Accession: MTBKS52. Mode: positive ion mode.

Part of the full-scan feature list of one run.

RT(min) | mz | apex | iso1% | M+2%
2.65 | 110.016 | 9.1e0 | - | -
2.66 | 317.185 | 1.2e1 | - | -
2.66 | 382.158 | 9.1e0 | - | -
2.66 | 203.140 | 5.6e1 | - | -
2.66 | 195.122 | 2.0e1 | - | -
2.67 | 141.958 | 4.5e1 | - | -
2.67 | 137.024 | 4.3e1 | - | -
2.68 | 102.086 | 7.8e0 | - | -
2.69 | 111.020 | 1.9e1 | - | -
2.70 | 130.965 | 4.2e1 | - | -
2.71 | 202.111 | 1.9e1 | - | -
2.71 | 130.008 | 8.7e0 | - | -
2.75 | 201.120 | 1.9e1 | - | -
2.76 | 112.964 | 8.1e0 | - | -
2.77 | 171.030 | 5.8e1 | - | -
2.77 | 111.018 | 2.2e1 | - | -
2.77 | 100.505 | 7.1e0 | - | -
2.78 | 111.979 | 1.6e1 | - | -
2.79 | 259.042 | 3.2e1 | - | -
2.79 | 243.137 | 1.8e1 | - | -
2.80 | 143.116 | 8.1e0 | - | -
2.80 | 139.020 | 7.1e0 | - | -
2.81 | 128.953 | 4.3e1 | - | -
2.81 | 155.000 | 8.9e0 | - | -
2.81 | 117.944 | 7.9e0 | - | -
2.82 | 130.010 | 1.2e1 | - | -
2.82 | 115.961 | 8.1e0 | - | -
2.85 | 158.002 | 3.1e1 | - | -
2.86 | 254.093 | 1.3e1 | - | -
2.87 | 259.045 | 3.5e1 | - | -
2.87 | 132.105 | 2.2e1 | - | -
2.88 | 143.113 | 1.8e1 | - | -
2.90 | 114.968 | 1.6e1 | - | -
2.90 | 117.935 | 1.1e1 | - | -
2.92 | 235.145 | 3.1e1 | - | -
2.92 | 112.013 | 1.1e1 | - | -
2.92 | 130.006 | 1.0e1 | - | -
2.93 | 335.107 | 5.5e1 | - | -
2.93 | 330.203 | 1.2e1 | - | -
2.93 | 135.100 | 5.0e1 | - | -
2.94 | 328.199 | 2.7e1 | - | -
2.95 | 302.201 | 2.0e1 | - | -
2.95 | 102.011 | 1.5e1 | - | -
2.95 | 112.964 | 1.2e1 | - | -
2.96 | 145.051 | 2.8e1 | - | -
2.96 | 322.089 | 9.1e0 | - | -
2.96 | 116.068 | 7.6e0 | - | -
2.97 | 392.002 | 1.4e1 | - | -
2.98 | 358.193 | 1.1e1 | - | -
2.98 | 477.178 | 8.3e0 | - | -
2.99 | 100.507 | 1.0e1 | - | -
2.99 | 458.246 | 7.1e0 | - | -
3.00 | 235.057 | 2.8e1 | - | -
3.01 | 112.021 | 8.1e0 | - | -
3.02 | 128.950 | 4.3e1 | - | -
3.02 | 111.021 | 2.3e1 | - | -
3.04 | 115.969 | 1.3e1 | - | -
3.04 | 102.093 | 1.4e1 | - | -
3.05 | 139.025 | 1.1e1 | - | -
3.06 | 186.958 | 2.5e1 | - | -
3.06 | 127.043 | 7.1e0 | - | -
3.09 | 141.961 | 5.2e1 | - | -
3.09 | 147.051 | 8.1e0 | - | -
3.10 | 272.113 | 1.4e1 | - | -
3.10 | 112.958 | 1.1e1 | - | -
3.11 | 116.074 | 1.4e1 | - | -
3.12 | 116.067 | 1.0e1 | - | -
3.13 | 102.012 | 1.5e1 | - | -
3.14 | 114.972 | 1.5e1 | - | -
3.16 | 186.956 | 2.5e1 | - | -
3.17 | 130.010 | 1.6e1 | - | -
3.18 | 110.019 | 1.0e1 | - | -
3.20 | 100.509 | 1.0e1 | - | -
3.20 | 128.950 | 3.7e1 | - | -
3.20 | 159.093 | 2.8e1 | - | -
3.21 | 146.062 | 5.5e1 | - | -
3.21 | 112.013 | 8.1e0 | - | -
3.22 | 594.198 | 2.3e1 | - | -
3.22 | 209.093 | 2.1e1 | - | -
3.24 | 406.138 | 3.4e1 | - | -
3.24 | 353.085 | 2.8e1 | - | -
3.26 | 302.124 | 3.9e1 | - | -
3.26 | 267.141 | 2.3e1 | - | -
3.26 | 186.953 | 2.0e1 | - | -
3.26 | 112.959 | 1.0e1 | - | -
3.26 | 115.967 | 8.1e0 | - | -
3.30 | 102.096 | 9.1e0 | - | -
3.31 | 111.018 | 1.8e1 | - | -
3.31 | 115.964 | 1.3e1 | - | -
3.32 | 186.959 | 2.5e1 | - | -
3.34 | 159.962 | 1.3e1 | - | -
3.34 | 110.019 | 1.0e1 | - | -
3.35 | 102.089 | 8.4e0 | - | -
3.36 | 145.932 | 1.0e1 | - | -
3.37 | 111.981 | 1.4e1 | - | -
3.37 | 110.014 | 9.8e0 | - | -
3.38 | 387.084 | 2.9e1 | - | -
3.38 | 530.000 | 1.1e1 | - | -
3.38 | 127.035 | 9.1e0 | - | -
3.38 | 114.088 | 9.1e0 | - | -
3.40 | 190.049 | 4.7e1 | - | -
3.41 | 571.262 | 7.1e0 | - | -
3.42 | 158.006 | 2.8e1 | - | -
3.42 | 551.926 | 2.1e1 | - | -
3.42 | 145.924 | 9.1e0 | - | -
3.43 | 444.197 | 3.1e1 | - | -
3.43 | 458.221 | 9.5e0 | - | -
3.44 | 186.956 | 2.3e1 | - | -
3.45 | 147.042 | 9.1e0 | - | -
3.45 | 102.019 | 8.1e0 | - | -
3.46 | 158.002 | 2.6e1 | - | -
3.48 | 316.230 | 1.7e1 | - | -
3.48 | 112.015 | 1.0e1 | - | -
3.48 | 102.094 | 8.1e0 | - | -
3.50 | 130.007 | 1.8e1 | - | -
3.50 | 614.348 | 1.3e1 | - | -
3.50 | 110.020 | 1.1e1 | - | -
3.50 | 291.085 | 8.4e0 | - | -
3.51 | 145.933 | 1.3e1 | - | -
3.52 | 128.953 | 4.7e1 | - | -
3.52 | 141.961 | 4.4e1 | - | -
3.53 | 130.965 | 4.3e1 | - | -
3.53 | 114.971 | 9.0e0 | - | -
3.54 | 115.965 | 1.6e1 | - | -
3.54 | 156.971 | 8.9e0 | - | -
3.54 | 171.998 | 8.8e0 | - | -
3.56 | 130.968 | 4.3e1 | - | -
3.57 | 743.189 | 1.3e1 | - | -
3.58 | 195.071 | 1.1e1 | - | -
3.59 | 111.983 | 1.6e1 | - | -
3.59 | 182.967 | 1.5e1 | - | -
3.60 | 154.988 | 7.3e0 | - | -
3.61 | 693.060 | 2.0e1 | - | -
3.61 | 338.551 | 1.7e1 | - | -
3.61 | 139.032 | 8.1e0 | - | -
3.62 | 608.101 | 4.5e1 | - | -
3.62 | 1215.201 | 3.2e1 | - | -
3.62 | 597.146 | 2.2e1 | - | -
3.64 | 130.161 | 1.3e1 | - | -
3.65 | 111.019 | 2.8e1 | - | -
3.65 | 102.012 | 1.9e1 | - | -
3.66 | 177.059 | 4.3e1 | - | -
3.68 | 112.019 | 1.3e1 | - | -
3.68 | 393.153 | 1.2e1 | - | -
3.69 | 595.159 | 2.5e1 | - | -
3.70 | 130.008 | 1.7e1 | - | -
3.70 | 145.933 | 1.0e1 | - | -
3.70 | 102.020 | 8.4e0 | - | -
3.71 | 186.957 | 2.8e1 | - | -
3.71 | 402.158 | 1.3e1 | - | -
3.72 | 492.110 | 5.4e1 | - | -
3.72 | 158.006 | 3.5e1 | - | -
3.72 | 115.967 | 1.4e1 | - | -
3.73 | 110.020 | 1.4e1 | - | -
3.73 | 130.011 | 1.3e1 | - | -
3.75 | 112.016 | 1.3e1 | - | -
3.75 | 100.510 | 8.1e0 | - | -
3.75 | 159.965 | 9.1e0 | - | -
3.76 | 111.981 | 1.4e1 | - | -
3.77 | 112.960 | 9.1e0 | - | -
3.77 | 667.843 | 8.1e0 | - | -
3.78 | 111.987 | 1.6e1 | - | -
3.78 | 114.970 | 1.1e1 | - | -
3.78 | 556.253 | 8.5e0 | - | -
3.79 | 113.967 | 4.4e1 | - | -
3.79 | 102.090 | 1.3e1 | - | -
3.80 | 110.018 | 7.1e0 | - | -
3.81 | 724.046 | 2.7e1 | - | -
3.81 | 461.105 | 1.5e1 | - | -
3.81 | 293.118 | 3.8e1 | - | -
3.81 | 338.552 | 2.8e1 | - | -
3.81 | 605.102 | 2.2e1 | - | -
3.81 | 1164.283 | 9.1e0 | - | -
3.82 | 318.035 | 3.3e1 | - | -
3.82 | 925.120 | 1.7e1 | - | -
3.82 | 682.064 | 1.4e1 | - | -
3.82 | 1194.312 | 1.2e1 | - | -
3.82 | 910.155 | 8.1e0 | - | -
3.83 | 603.127 | 5.3e1 | - | -
3.83 | 1185.258 | 2.6e1 | - | -
3.83 | 1212.196 | 1.8e1 | - | -
3.83 | 1219.213 | 1.1e1 | - | -
3.84 | 681.072 | 4.9e1 | - | -
3.84 | 615.132 | 1.7e1 | - | -
3.84 | 1744.430 | 1.6e1 | - | -
3.85 | 924.625 | 2.4e1 | - | -
3.85 | 604.145 | 1.7e1 | - | -
3.85 | 629.116 | 1.6e1 | - | -
3.85 | 339.554 | 1.4e1 | - | -
3.86 | 473.237 | 1.5e1 | - | -
3.86 | 629.124 | 1.7e1 | - | -
3.86 | 599.120 | 1.1e1 | - | -
3.86 | 112.014 | 1.1e1 | - | -
3.87 | 636.068 | 2.0e1 | - | -
3.88 | 440.108 | 2.6e1 | - | -
3.88 | 432.247 | 1.2e1 | - | -
3.89 | 1145.285 | 3.8e1 | - | -
3.89 | 1146.311 | 2.4e1 | - | -
3.89 | 601.094 | 2.0e1 | - | -
3.89 | 158.005 | 1.9e1 | - | -
